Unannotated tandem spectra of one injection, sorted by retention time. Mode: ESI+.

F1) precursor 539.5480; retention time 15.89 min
major, 40-100%: [255.1128, 522.5089]
moderate, 10-40%: [256.1117, 197.0784, 282.2107, 523.4493]
minor, 0-10%: [213.0478, 327.0542, 520.3290, 284.3378, 253.0740, 285.1920, 311.2390, 537.3181, 254.0894, 399.2985, 521.2147, 266.3206, 251.1789, 500.1960, 272.1675, 300.2859, 256.9849, 438.2108, 264.1355]

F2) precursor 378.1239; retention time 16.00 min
major, 40-100%: [293.1812, 253.1373, 159.1223, 157.1175, 251.1004, 295.1316]
moderate, 10-40%: [294.2042, 171.0528, 309.2447, 197.0604, 283.2246, 145.1257, 199.0965, 239.1844, 307.1661, 279.1411, 213.1430, 269.2020, 225.1237, 252.1743, 173.0763, 201.1161, 211.1503, 227.1924, 183.1231, 209.1111, 323.2576, 267.2463, 281.1396, 321.2447, 160.0431, 297.1386, 186.0737, 210.1469]
minor, 0-10%: [135.0310, 131.1325]

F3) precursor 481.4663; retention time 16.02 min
major, 40-100%: [355.1651]
moderate, 10-40%: [356.1657, 325.1472]
minor, 0-10%: [453.2383, 357.1667, 326.1180]

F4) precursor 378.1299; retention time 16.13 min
major, 40-100%: [253.1733, 293.1270, 171.1172, 157.0794, 159.1063, 251.1142, 197.0745]
moderate, 10-40%: [252.1376, 309.2213, 295.2272, 195.0983, 199.1174, 294.1907, 227.1769, 183.1439, 185.0844, 169.0709, 213.0566, 209.1434, 283.1688, 281.1830, 307.2455, 297.2013, 269.2240, 223.1491, 211.0237, 279.1077, 308.2769, 173.2236, 155.0915, 239.1575, 237.1034, 143.1630, 267.0457, 212.2292, 172.0785]

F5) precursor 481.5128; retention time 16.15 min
major, 40-100%: [355.1836]
moderate, 10-40%: [283.1002, 356.1599]
minor, 0-10%: [463.3175, 462.3419, 325.1192, 326.1348, 429.4513, 435.3266, 465.3210, 464.3314, 464.9853, 420.2161, 239.0641, 325.3250, 459.3179, 291.1429, 453.1759, 459.6771, 272.3094, 259.3241, 199.0215, 462.7195, 409.3040, 458.8491, 404.3909, 357.2141, 410.1620, 423.2408, 242.2720]

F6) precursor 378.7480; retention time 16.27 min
major, 40-100%: [293.1747, 251.1667, 253.1336, 171.1189, 295.2622]
moderate, 10-40%: [195.0977, 307.1725, 309.2379, 157.0899, 294.1840, 297.1796, 155.0542, 197.0359, 185.1209, 211.0766, 283.2043, 145.0659, 265.0637, 159.0757, 308.1941, 349.1173, 269.0836, 183.0605, 271.1802, 210.1448, 361.1447, 225.0848, 239.1219]
minor, 0-10%: [141.0564, 267.0925, 213.0614, 298.2046, 199.0520, 255.0850, 284.2031, 359.1784]

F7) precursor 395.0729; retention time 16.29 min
major, 40-100%: [377.2249, 311.1964]
moderate, 10-40%: [269.1925, 134.0867, 375.2548, 268.1295, 307.1561, 267.1123, 325.1882, 378.2057, 335.2126, 293.1342, 323.1998, 322.2484, 195.0580, 349.1671, 251.0860, 241.0692, 173.1122, 213.1503, 365.3858, 171.0766, 283.1609]
minor, 0-10%: [255.1769, 309.1971, 223.1184, 227.1602, 159.0675, 145.0745, 295.1665, 285.2172, 312.2688, 253.1087, 352.3072, 183.0639, 197.0702]

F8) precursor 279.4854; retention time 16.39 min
major, 40-100%: [208.0553]
moderate, 10-40%: [177.0136, 149.0592, 209.0903, 191.0690, 121.0845, 135.0411, 145.0912, 173.1217, 107.0585, 163.0978, 181.0928, 109.1091]
minor, 0-10%: [131.1079, 166.9978, 151.0549, 161.0939, 207.0808, 123.1323, 122.0526, 264.1170, 205.1145, 137.0043, 219.0876, 195.0532, 168.1904, 153.0537, 169.0733, 154.9224, 245.2093, 193.0182, 159.0410, 175.9535, 229.1003, 238.2093, 105.0710]

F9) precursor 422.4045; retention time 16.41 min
major, 40-100%: [336.2079, 337.2562, 134.0825]
moderate, 10-40%: [260.2159, 296.1952, 274.2225, 148.1211, 195.1685, 350.2365, 322.1809]
minor, 0-10%: [377.2107, 194.0616, 196.1200, 378.1914, 338.2679, 405.3492, 351.1868, 308.1461, 297.2184, 294.2317, 135.1127, 269.1196, 335.2580, 405.0669, 238.1381, 288.1568, 334.3234, 403.2622, 323.2191, 402.2375, 149.0989, 182.0629, 320.1824, 352.2106, 321.1610, 420.3415]

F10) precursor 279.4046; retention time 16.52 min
major, 40-100%: [208.0862, 149.0812]
moderate, 10-40%: [191.0675, 135.1016, 177.0620, 209.0529, 121.1072, 131.1007, 207.0414, 163.0511, 167.0378]
minor, 0-10%: [205.1331, 260.9818, 219.1057, 173.0859, 210.1353, 159.0843, 153.0385, 154.1368, 155.0732, 169.0406, 181.0827, 111.1051, 123.0923, 160.1469, 107.1123, 168.0831, 247.0848, 115.1559, 264.2046, 139.0766, 137.0331, 105.0911, 146.0418, 124.0424, 129.0837]

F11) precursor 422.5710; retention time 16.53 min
major, 40-100%: [336.2465, 134.0891, 337.2229]
moderate, 10-40%: [296.2047, 322.2501, 338.1812, 350.2001]
minor, 0-10%: [148.0712, 274.2421, 135.0378, 323.1693, 120.1352, 377.2841, 351.3008, 260.1965, 252.1166, 405.2708, 162.0672, 297.2455, 195.0397, 335.2505, 288.2372, 170.0511, 339.2093, 308.1058, 238.1313, 210.1237, 365.2117, 307.2267, 194.0323, 269.1734, 420.2590, 364.2235, 246.3020, 266.0341, 275.1828]

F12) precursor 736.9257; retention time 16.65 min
major, 40-100%: [456.3295, 474.3516, 480.3193]
moderate, 10-40%: [457.3260, 481.2643, 498.3139, 236.0838]
minor, 0-10%: [475.3090, 458.3200, 408.3982, 473.9837, 499.3708, 734.9594, 599.0555, 617.1484, 690.3314]

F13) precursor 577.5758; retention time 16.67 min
major, 40-100%: [575.3121, 325.3008, 535.3433, 251.1260, 295.1142]
moderate, 10-40%: [536.2712, 560.3375, 558.3954, 265.1118, 561.3422, 557.5417, 558.8290, 357.2328, 515.1907, 559.3645, 356.1554, 326.3153, 192.0531, 355.0069, 568.6781, 321.0021, 284.2983, 247.1474, 237.2100, 459.1163, 537.2065, 517.2191, 449.2929, 319.0597, 246.2030, 566.9280, 501.4492, 505.2626, 265.3043, 540.3726, 488.3077]

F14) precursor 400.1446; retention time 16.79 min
major, 40-100%: [147.0360, 398.2542]
moderate, 10-40%: [164.0510, 300.1212, 121.0378]
minor, 0-10%: [301.1041, 353.0078, 254.0902, 398.3586, 355.0864, 296.3099, 117.1147, 217.0349, 253.1937, 271.1018, 309.2511, 381.2389, 148.0316, 255.2355, 328.2054, 199.0663, 212.1796, 171.1890, 368.1451, 287.0530, 155.1469, 311.2144, 327.2212, 375.2245, 255.0088, 134.1329, 297.0220, 383.1993, 280.1725, 131.0469, 352.0218]

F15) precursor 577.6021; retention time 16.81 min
major, 40-100%: [558.4046, 560.4376, 357.2116]
moderate, 10-40%: [540.3958, 251.1404, 405.2288, 320.2506, 325.2279, 559.3983, 535.2778, 561.3529, 322.1193, 295.0547, 296.1465, 395.8041, 464.2955, 350.1781, 488.5154, 492.0222, 533.1971, 321.1667, 433.2882, 394.0554, 314.2223, 437.0667, 376.3069, 438.1811, 406.0458, 393.1260, 265.2193, 337.1799, 295.2388, 414.4035, 515.4986, 487.1635, 536.2704]

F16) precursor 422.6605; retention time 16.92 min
major, 40-100%: [336.2341]
moderate, 10-40%: [337.2416, 134.0997]
minor, 0-10%: [148.1205, 350.2137, 322.2390, 351.1979, 162.1133, 323.2850, 338.2618, 296.2210]

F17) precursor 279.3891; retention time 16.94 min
major, 40-100%: [208.0629, 177.0317]
moderate, 10-40%: [191.0412, 121.0717, 209.0184, 149.0904, 181.0740, 173.0930, 135.1254, 145.0123, 167.0247, 163.0727, 207.0497, 107.0749, 159.0580]
minor, 0-10%: [131.0324, 219.1150, 247.1130, 264.1118, 151.1462, 169.0735, 186.0850, 125.1138, 108.0666, 260.9923, 136.1235, 114.9966, 188.9594, 170.1073, 149.9525, 242.1507, 133.1029, 148.0955, 137.0683, 245.0819, 109.0409]

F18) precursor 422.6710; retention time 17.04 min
major, 40-100%: [336.2461]
moderate, 10-40%: [337.2324, 148.0889, 322.2833, 350.2816]
minor, 0-10%: [162.1056, 351.2128, 323.1984, 134.0571, 338.2003, 352.2819, 195.1118]

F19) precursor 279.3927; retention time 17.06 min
major, 40-100%: [208.0550]
moderate, 10-40%: [191.0244, 121.0680, 209.0158, 149.0662, 177.0606, 163.0433, 159.0412, 181.0545, 135.0577]
minor, 0-10%: [205.0161, 207.0635, 219.0945, 154.9159, 145.1059, 137.0339, 125.0627, 150.1118, 166.9539, 259.0842, 139.0451, 107.0963, 201.0952, 161.1385, 111.0737, 254.7718, 237.1156, 117.0436, 230.0842, 228.9630, 114.9905, 165.8966, 151.0540, 105.0188, 130.9934, 176.0505]

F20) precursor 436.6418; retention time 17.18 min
major, 40-100%: [350.2342, 336.2538, 134.0876]
moderate, 10-40%: [351.2329, 337.2166, 148.1094, 310.1566, 418.4522]
minor, 0-10%: [312.1639, 296.1993, 392.2712, 322.1685, 391.1804, 195.0689, 338.3621, 239.1847, 419.4413, 364.2136, 238.1064, 323.2661, 329.1289, 365.2484, 210.0822, 406.3003, 134.9262, 407.4432, 400.4065, 435.1177, 274.1456, 378.2636, 149.0675, 388.4649, 339.3842, 352.3671, 317.3657]

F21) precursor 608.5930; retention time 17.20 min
major, 40-100%: [354.9722, 592.4915]
moderate, 10-40%: [268.8766, 325.3428, 591.3948, 590.3741, 549.2821, 589.5958, 339.1363, 578.1781, 580.3793, 204.9594, 422.1156, 562.8345, 547.4107, 561.2406, 353.2023, 550.3838, 463.3909, 324.3145, 500.0267, 439.2085, 495.2715, 551.2294, 563.2990]
minor, 0-10%: [571.2482, 408.2406, 518.3980, 505.1837, 472.3759, 297.1468, 480.1417, 414.9571, 571.5081, 331.8032, 465.7717]

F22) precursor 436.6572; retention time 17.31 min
major, 40-100%: [350.2526, 336.2318]
moderate, 10-40%: [134.0892, 351.2319, 337.2395, 148.0738, 364.2538, 338.2274, 365.2717]
minor, 0-10%: [322.2383, 391.2697, 296.1905, 352.1903, 195.0880, 392.1662, 239.0818, 310.2513, 297.0999, 135.0400, 323.2380, 133.0464, 420.2731, 199.1780, 309.2076, 435.1226, 329.1335, 421.0514, 408.4864]

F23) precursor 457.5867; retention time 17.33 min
major, 40-100%: [410.1504, 328.1719, 261.0519, 449.8021, 329.1381, 373.1285, 428.2670, 357.2313, 329.6557, 401.2546, 442.3516, 336.9730]
moderate, 10-40%: [441.2911, 440.2904, 302.1476, 393.2632, 438.2010, 330.1707, 365.1976, 288.0371, 331.1330, 344.2267, 266.0676, 435.2448, 439.3069, 337.1403, 255.1831, 317.1478, 356.1653, 157.0480, 407.8904, 438.4030, 439.0819, 226.0221, 360.1791, 430.1841]

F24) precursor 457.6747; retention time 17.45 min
major, 40-100%: [329.1498, 283.3009]
moderate, 10-40%: [441.1154, 438.3409, 449.3073, 265.1765, 401.2701, 448.3307, 410.1176, 415.2557, 316.1776, 266.2290, 330.2487, 329.6820, 366.2189, 200.0426, 328.1135, 394.6848, 449.7656, 393.2686, 328.6638, 365.1946, 327.2718, 392.2381, 450.2043, 160.9752, 275.0726, 401.6893, 315.1734, 414.0618, 437.3979, 185.0050, 413.2272, 388.2422, 385.2176, 439.7737]

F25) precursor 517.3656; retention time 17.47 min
major, 40-100%: [499.2834, 473.2640, 262.2121, 500.3279, 349.2071, 485.2805]
moderate, 10-40%: [217.1406, 501.3464, 507.9593, 188.9946, 459.3309, 496.1477, 385.2405, 163.1269, 227.0938, 501.0117, 498.0981, 340.9909, 515.2918, 259.1247, 269.1779, 473.5177, 467.4820, 223.1466, 433.3238, 418.1750, 422.1157, 190.9990, 460.1878, 349.0284, 454.3876, 461.3681, 177.0317, 384.2719, 211.1781, 371.1474]

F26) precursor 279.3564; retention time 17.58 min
major, 40-100%: [208.0859]
moderate, 10-40%: [149.1047, 177.0613, 135.0731, 209.0775, 121.0795, 191.0741, 145.0988, 131.1387, 167.0480, 181.0591, 163.0952]
minor, 0-10%: [173.0868, 107.1212, 123.0851, 109.0742, 165.1334, 180.0481, 151.0774, 117.0663, 219.1435, 207.0247, 178.0548, 159.1660, 110.0459, 233.1656, 153.0606, 210.2087, 168.9971, 247.1894, 175.0416, 133.0193, 192.0529, 157.1467, 223.1077, 205.0438]

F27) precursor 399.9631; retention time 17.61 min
major, 40-100%: [147.0492]
moderate, 10-40%: [398.2584, 300.1318, 164.0673, 121.1044, 148.0864]
minor, 0-10%: [383.1343, 217.1271, 339.1287, 381.0657, 299.1000, 128.9841, 311.2346, 244.0493, 309.2047, 361.7168, 115.1165, 324.1780, 135.1716, 250.1156, 174.9822, 382.3277, 204.1451, 119.1614, 200.9593, 117.8650, 368.1447, 169.0095, 327.0770, 373.1450, 271.1240, 117.0901, 380.1962, 269.9905, 380.8713, 381.4650]

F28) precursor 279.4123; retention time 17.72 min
major, 40-100%: [208.0327]
moderate, 10-40%: [177.0940, 149.0170, 135.1085, 121.1090, 107.0448, 159.0758, 191.0039, 163.0185, 180.0337, 209.0265, 145.0667, 173.0418, 181.0575, 168.9928, 205.0988, 221.8657, 251.9909]
minor, 0-10%: [151.0965, 167.0481, 136.1613, 109.0712, 176.0451, 138.0271, 207.1434, 152.9813, 161.0701, 261.0276, 262.1329, 165.0702, 189.0218, 264.1450, 201.1295, 192.1176, 114.9864, 137.1195]

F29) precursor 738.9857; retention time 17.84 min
major, 40-100%: [456.2939, 482.3242, 474.3583]
moderate, 10-40%: [457.3118, 236.1180, 483.3840, 500.3439]
minor, 0-10%: [475.3376, 501.3527, 458.2535, 558.4072, 237.1317]

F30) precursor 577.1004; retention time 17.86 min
major, 40-100%: [295.0774, 560.1085, 265.1398, 575.3861, 552.9612, 559.3018]
moderate, 10-40%: [557.4893, 530.3672, 336.0418, 522.9911, 449.2636, 249.0952, 531.2083, 245.2963, 524.1167, 558.6840, 481.1782, 511.7092, 566.1468, 444.2333, 393.0490, 556.4886, 194.9846, 548.4932, 316.1780, 263.1237, 314.2535, 313.2190, 483.3961, 199.0846, 392.0229, 291.2107, 421.9906, 259.1788, 321.1929, 550.7343]

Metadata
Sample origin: Fungi
Mass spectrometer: amaZon X
Preparation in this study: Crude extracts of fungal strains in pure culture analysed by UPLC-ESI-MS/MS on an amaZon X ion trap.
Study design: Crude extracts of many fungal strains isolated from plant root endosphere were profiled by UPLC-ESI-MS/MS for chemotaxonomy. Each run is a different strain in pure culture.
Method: UPLC-ESI-MS/MS, amaZon X
Material: crude extract of pure fungal culture
Setting: root endosphere isolate
Project: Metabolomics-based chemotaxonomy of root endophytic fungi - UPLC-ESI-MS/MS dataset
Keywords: Endophytes, Fungi
